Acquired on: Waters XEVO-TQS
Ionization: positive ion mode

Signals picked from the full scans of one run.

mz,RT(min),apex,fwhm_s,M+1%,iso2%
443.632,7.29,4.8e6,38,-,-
388.587,7.29,4.3e6,5,-,-
55.696,7.29,4.0e6,6,-,-
288.227,7.30,6.3e6,27,-,-
463.537,7.32,6.9e6,18,-,-
287.715,7.32,5.9e6,32,-,-
192.667,7.32,5.5e6,29,-,-
287.779,7.32,5.3e6,35,-,-
453.040,7.32,4.8e6,6,-,-
288.163,7.34,6.7e6,61,-,-
166.937,7.34,5.5e6,74,-,-
287.843,7.34,5.4e6,41,-,-
183.771,7.34,4.7e6,10,-,-
287.651,7.34,4.2e6,9,-,-
122.262,7.35,7.0e6,11,-,-
443.695,7.35,6.4e6,79,-,-
218.910,7.35,5.8e6,43,-,-
167.193,7.35,5.7e6,10,-,-
444.400,7.35,5.2e6,21,-,-
345.896,7.35,5.2e6,14,-,-
162.905,7.37,5.1e6,7,-,-
163.097,7.37,5.0e6,17,-,-
161.881,7.37,4.8e6,11,-,-
56.144,7.37,4.2e6,6,-,-
157.017,7.39,8.0e6,167,-,-
188.827,7.39,7.0e6,52,-,-
192.859,7.39,5.8e6,21,-,-
127.638,7.40,8.4e6,70,-,-
279.010,7.40,6.2e6,42,-,-
145.176,7.40,5.5e6,17,-,-
167.065,7.40,4.7e6,30,-,-
165.401,7.40,3.8e6,9,-,-
173.210,7.42,8.2e6,72,-,-
278.818,7.42,6.6e6,85,-,-
343.464,7.42,6.5e6,17,-,-
144.536,7.42,6.0e6,72,-,-
156.441,7.42,5.8e6,7,-,-
243.103,7.42,5.8e6,10,-,-
218.846,7.42,4.9e6,14,-,-
189.083,7.42,4.8e6,16,-,-
149.528,7.42,4.1e6,8,-,-
288.099,7.44,6.9e6,48,-,-
401.132,7.44,4.6e6,8,-,-
279.074,7.45,5.9e6,54,-,-
183.707,7.45,4.8e6,6,-,-
243.231,7.45,4.3e6,5,-,-
288.291,7.47,6.9e6,34,-,-
173.402,7.47,5.3e6,9,-,-
156.505,7.47,4.8e6,7,-,-
192.667,7.47,4.3e6,7,-,-
181.339,7.47,4.2e6,10,-,-
313.125,7.47,3.9e6,5,-,-
58.449,7.49,1.0e7,79,-,-
162.969,7.49,6.1e6,14,-,-
110.677,7.50,6.5e6,11,-,-
55.824,7.50,5.6e6,12,-,-
279.138,7.50,5.0e6,48,-,-
214.237,7.50,3.9e6,7,-,-
163.929,7.52,5.5e6,21,-,-
278.754,7.52,5.5e6,27,-,-
361.897,7.52,4.3e6,9,-,-
110.613,7.54,5.6e6,16,-,-
213.853,7.54,4.1e6,9,-,-
181.275,7.55,9.0e6,191,-,-
219.038,7.55,7.3e6,44,-,-
463.473,7.55,6.1e6,24,-,-
218.717,7.55,5.1e6,11,-,-
214.173,7.55,5.0e6,14,-,-
172.826,7.57,6.4e6,59,-,-
156.377,7.57,5.5e6,11,-,-
361.193,7.57,5.1e6,9,-,-
144.472,7.59,6.4e6,104,-,-
122.262,7.59,5.7e6,6,-,-
219.230,7.59,5.3e6,8,-,-
128.086,7.60,9.1e6,90,-,-
127.830,7.60,8.8e6,74,-,-
128.150,7.60,8.5e6,84,-,-
121.494,7.60,6.0e6,22,-,-
149.272,7.62,9.0e6,35,-,-
144.664,7.62,7.6e6,81,-,-
401.132,7.62,6.2e6,4,-,-
400.684,7.62,5.3e6,6,-,-
144.408,7.62,5.1e6,58,-,-
121.302,7.62,4.6e6,22,-,-
164.441,7.64,1.1e7,257,-,-
349.480,7.64,7.4e6,13,-,-
144.600,7.64,7.1e6,113,-,-
219.102,7.64,6.4e6,23,-,-
162.009,7.64,5.1e6,10,-,-
144.792,7.65,7.5e6,93,-,-
149.976,7.65,7.4e6,9,-,-
388.651,7.65,5.7e6,6,-,-
163.993,7.65,5.7e6,12,-,-
162.777,7.65,5.6e6,17,-,-
192.731,7.65,4.8e6,8,-,-
149.208,7.67,1.2e7,42,-,-
214.109,7.67,5.6e6,22,-,-
150.104,7.67,5.5e6,12,-,-
149.848,7.67,5.4e6,15,-,-
149.656,7.67,5.0e6,15,-,-
149.336,7.69,5.9e6,21,-,-
346.472,7.69,5.9e6,8,-,-
344.168,7.69,4.4e6,11,-,-
91.155,7.70,4.6e6,7,-,-
463.665,7.72,7.0e6,6,-,-
162.585,7.72,6.2e6,7,-,-
150.040,7.72,6.1e6,28,-,-
95.508,7.72,4.8e6,7,-,-
90.899,7.74,6.5e6,22,-,-
279.202,7.74,6.3e6,6,-,-
214.237,7.74,5.5e6,11,-,-
464.049,7.75,6.3e6,7,-,-
463.601,7.75,6.1e6,15,-,-
127.574,7.75,5.8e6,8,-,-
173.338,7.75,5.6e6,49,-,-
110.613,7.75,5.5e6,8,-,-
243.359,7.75,5.4e6,10,-,-
148.376,7.77,1.2e7,33,-,-
181.211,7.77,1.2e7,239,-,-
361.897,7.77,6.9e6,9,-,-
312.741,7.77,6.2e6,18,-,-
144.344,7.77,5.7e6,9,-,-
279.138,7.77,5.6e6,9,-,-
110.933,7.79,8.1e6,26,-,-
110.677,7.79,7.0e6,7,-,-
312.805,7.79,6.4e6,17,-,-
313.253,7.79,6.3e6,7,-,-
149.912,7.79,5.9e6,30,-,-
150.168,7.79,5.8e6,15,-,-
162.073,7.79,5.4e6,6,-,-
243.423,7.79,5.3e6,6,-,-
214.045,7.79,4.8e6,8,-,-
110.869,7.80,8.0e6,30,-,-
312.997,7.80,7.7e6,23,-,-
110.805,7.80,7.6e6,26,-,-
172.954,7.80,7.5e6,106,-,-
90.963,7.80,6.7e6,18,-,-
401.324,7.80,6.4e6,7,-,-
312.933,7.80,6.1e6,28,-,-
401.004,7.80,6.0e6,17,-,-
218.910,7.82,7.3e6,28,-,-
313.061,7.82,7.0e6,27,-,-
156.953,7.82,6.9e6,174,-,-
218.974,7.82,6.5e6,56,-,-
313.125,7.82,6.2e6,15,-,-
162.713,7.82,5.2e6,17,-,-
312.869,7.84,6.9e6,32,-,-
278.946,7.84,6.0e6,128,-,-
312.613,7.84,5.4e6,19,-,-
121.302,7.84,5.3e6,7,-,-
213.917,7.85,5.3e6,10,-,-
227.230,7.87,1.0e7,19,-,-
225.502,7.87,8.8e6,6,-,-
244.064,7.87,7.1e6,5,-,-
214.173,7.87,6.9e6,16,-,-
243.487,7.87,6.3e6,10,-,-
243.936,7.87,6.2e6,4,-,-
95.572,7.87,6.2e6,9,-,-
330.534,7.87,6.1e6,9,-,-
127.830,7.89,6.9e6,21,-,-
162.905,7.89,6.2e6,12,-,-
145.112,7.89,6.2e6,99,-,-
243.551,7.89,5.9e6,7,-,-
362.025,7.89,5.4e6,14,-,-
226.398,7.90,9.6e6,6,-,-
226.590,7.90,8.3e6,31,-,-
144.408,7.90,6.3e6,8,-,-
172.890,7.92,7.6e6,94,-,-
226.526,7.92,7.2e6,9,-,-
226.462,7.92,6.9e6,8,-,-
240.095,7.92,6.4e6,7,-,-
172.762,7.92,6.0e6,11,-,-
227.294,7.94,7.4e6,33,-,-
192.411,7.94,7.0e6,8,-,-
163.033,7.94,5.6e6,11,-,-
219.166,7.95,6.0e6,54,-,-
239.967,7.97,8.0e6,7,-,-
464.305,7.97,7.5e6,11,-,-
240.287,7.97,7.3e6,5,-,-
239.839,7.97,7.2e6,10,-,-
285.923,7.97,5.1e6,7,-,-
173.146,7.99,8.2e6,15,-,-
279.010,7.99,7.2e6,7,-,-
111.253,7.99,7.1e6,9,-,-
239.647,7.99,6.0e6,9,-,-
278.626,7.99,5.8e6,25,-,-
162.969,8.00,7.9e6,10,-,-
240.031,8.00,7.6e6,13,-,-
331.431,8.02,5.8e6,7,-,-
121.686,8.04,9.5e6,7,-,-
96.020,8.04,8.0e6,19,-,-
145.112,8.04,7.1e6,6,-,-
95.700,8.04,6.4e6,6,-,-
144.984,8.05,7.7e6,90,-,-
121.750,8.05,7.6e6,9,-,-
111.061,8.05,7.0e6,8,-,-
156.953,8.05,6.3e6,8,-,-
145.048,8.07,7.8e6,8,-,-
286.179,8.07,7.2e6,13,-,-
162.841,8.07,6.4e6,16,-,-
213.981,8.07,6.3e6,8,-,-
399.532,8.09,8.8e6,25,-,-
128.150,8.09,7.8e6,12,-,-
127.638,8.09,7.7e6,10,-,-
128.214,8.09,7.7e6,105,-,-
400.556,8.10,8.9e6,35,-,-
121.622,8.10,8.3e6,13,-,-
392.235,8.10,6.6e6,8,-,-
744.008,8.12,9.3e6,16,-,-
743.816,8.12,9.2e6,13,-,-
400.876,8.14,1.1e7,41,-,-
400.492,8.14,1.0e7,46,-,-
400.428,8.14,1.0e7,51,-,-
744.200,8.14,9.7e6,10,-,-
744.136,8.14,8.5e6,14,-,-
743.880,8.17,9.2e6,13,-,-
128.022,8.17,7.5e6,8,-,-
743.688,8.17,7.0e6,6,-,-
229.214,8.17,6.5e6,11,-,-
173.210,8.17,6.2e6,13,-,-
59.281,8.19,1.0e7,168,-,-
383.147,8.19,9.5e6,20,-,-
744.072,8.19,9.1e6,15,-,-
139.287,8.19,7.5e6,7,-,-
743.944,8.20,9.3e6,16,-,-
464.241,8.20,8.9e6,16,-,-
389.163,8.20,8.4e6,18,-,-
382.955,8.22,8.1e6,22,-,-
383.211,8.22,8.1e6,16,-,-
744.264,8.22,7.6e6,11,-,-
383.083,8.22,7.2e6,18,-,-
285.795,8.24,7.9e6,15,-,-
96.084,8.24,7.9e6,12,-,-
392.107,8.24,7.1e6,6,-,-
95.828,8.25,8.7e6,6,-,-
95.956,8.25,7.6e6,12,-,-
144.536,8.25,7.5e6,47,-,-
401.324,8.27,1.0e7,19,-,-
382.891,8.27,7.9e6,18,-,-
278.946,8.29,7.4e6,5,-,-
400.620,8.30,1.0e7,41,-,-
229.086,8.30,8.2e6,19,-,-
400.812,8.32,9.6e6,19,-,-
399.596,8.34,1.2e7,42,-,-
362.857,8.34,8.5e6,8,-,-
382.827,8.35,8.5e6,22,-,-
138.391,8.39,9.0e6,6,-,-
392.043,8.40,8.9e6,14,-,-
229.214,8.44,9.7e6,10,-,-
463.985,8.45,1.2e7,27,-,-
361.513,8.47,9.4e6,15,-,-
285.795,8.49,1.2e7,8,-,-
286.243,8.51,1.3e7,18,-,-
361.577,8.54,1.1e7,23,-,-
361.321,8.56,1.2e7,26,-,-
401.196,8.56,1.1e7,39,-,-
173.018,8.56,1.0e7,5,-,-
464.241,8.57,1.1e7,7,-,-
120.534,8.59,1.1e7,13,-,-
464.369,8.62,1.2e7,6,-,-
464.177,8.62,1.2e7,7,-,-
391.915,8.62,1.1e7,8,-,-
449.584,8.62,9.9e6,10,-,-
399.596,8.64,1.2e7,13,-,-
401.004,8.64,1.2e7,40,-,-
399.340,8.66,1.2e7,9,-,-
399.404,8.66,1.1e7,9,-,-
787.851,8.71,1.2e7,6,-,-
788.171,8.71,1.2e7,7,-,-
370.410,8.72,1.2e7,20,-,-
369.578,8.72,1.1e7,14,-,-
787.787,8.72,1.1e7,5,-,-
315.045,8.74,1.2e7,23,-,-
315.109,8.74,1.2e7,9,-,-
180.954,8.79,1.0e7,6,-,-
392.299,8.81,1.2e7,9,-,-
449.456,8.82,1.2e7,32,-,-
165.081,8.82,1.1e7,8,-,-
399.916,8.84,1.1e7,8,-,-
173.146,8.84,1.1e7,15,-,-
180.762,8.86,1.3e7,7,-,-
314.469,8.87,1.2e7,13,-,-
362.537,8.89,1.2e7,6,-,-
400.812,8.89,1.1e7,11,-,-
172.826,8.91,1.3e7,14,-,-
401.196,8.96,1.2e7,17,-,-
148.952,8.96,1.1e7,9,-,-
172.890,8.99,1.0e7,6,-,-
349.992,9.01,1.3e7,11,-,-
443.440,9.02,1.2e7,10,-,-
445.808,9.04,1.1e7,7,-,-
489.715,9.06,1.2e7,8,-,-
345.576,9.06,1.2e7,6,-,-
470.962,9.07,1.3e7,9,-,-
164.633,9.11,1.3e7,13,-,-
164.889,9.11,1.2e7,15,-,-
350.184,9.11,1.1e7,10,-,-
229.342,9.12,1.3e7,42,-,-
313.957,9.12,1.2e7,15,-,-
59.729,9.12,1.2e7,9,-,-
399.916,9.14,1.1e7,19,-,-
172.954,9.16,1.3e7,15,-,-
180.634,9.16,1.2e7,8,-,-
391.723,9.16,1.1e7,19,-,-
399.852,9.16,1.1e7,7,-,-
400.812,9.17,1.2e7,16,-,-
286.307,9.17,1.2e7,5,-,-
362.601,9.17,1.1e7,8,-,-
399.980,9.17,1.1e7,16,-,-
611.709,9.24,1.3e7,6,-,-
314.149,9.24,1.2e7,24,-,-
612.285,9.26,1.0e7,4,-,-
401.324,9.27,1.2e7,6,-,-
286.179,9.29,1.1e7,12,-,-
287.011,9.29,1.0e7,10,-,-
400.108,9.31,1.0e7,11,-,-
138.327,9.32,1.0e7,5,-,-
172.826,9.32,9.5e6,10,-,-
288.995,9.34,1.2e7,13,-,-
391.787,9.36,1.1e7,14,-,-
392.427,9.36,9.6e6,9,-,-
289.315,9.37,1.2e7,14,-,-
362.537,9.39,1.1e7,7,-,-
348.456,9.39,1.1e7,9,-,-
180.506,9.39,1.0e7,7,-,-
173.274,9.44,1.2e7,11,-,-
276.706,9.46,1.2e7,5,-,-
276.898,9.46,1.2e7,4,-,-
276.834,9.46,1.2e7,5,-,-
229.982,9.46,1.1e7,16,-,-
181.146,9.47,1.1e7,9,-,-
427.438,9.49,9.5e6,7,-,-
227.038,9.54,1.1e7,22,-,-
655.681,9.56,9.4e6,5,-,-
655.873,9.57,1.2e7,7,-,-
655.808,9.59,1.2e7,7,-,-
359.401,9.59,1.1e7,6,-,-
230.046,9.61,1.0e7,13,-,-
357.033,9.61,9.2e6,11,-,-
227.166,9.62,1.1e7,16,-,-
226.974,9.62,1.0e7,14,-,-
227.102,9.62,1.0e7,18,-,-
229.214,9.62,1.0e7,8,-,-
226.782,9.62,9.1e6,13,-,-
226.846,9.64,9.3e6,13,-,-
356.521,9.66,1.2e7,17,-,-
149.272,9.67,9.3e6,9,-,-
98.836,9.69,1.1e7,6,-,-
279.074,9.69,1.0e7,13,-,-
327.206,9.69,9.2e6,6,-,-
326.310,9.69,9.2e6,6,-,-
327.142,9.71,1.3e7,10,-,-
329.126,9.71,1.2e7,7,-,-
326.374,9.71,1.2e7,13,-,-
328.422,9.71,1.2e7,7,-,-
98.708,9.71,1.2e7,5,-,-
98.900,9.71,1.1e7,6,-,-
98.772,9.71,1.1e7,9,-,-
98.644,9.71,1.0e7,4,-,-
330.534,9.71,1.0e7,13,-,-
98.580,9.71,8.2e6,4,-,-
489.907,9.72,1.1e7,17,-,-
229.854,9.72,9.5e6,6,-,-
331.367,9.77,8.8e6,9,-,-
349.480,9.84,6.5e6,5,-,-
470.642,9.86,7.9e6,9,-,-
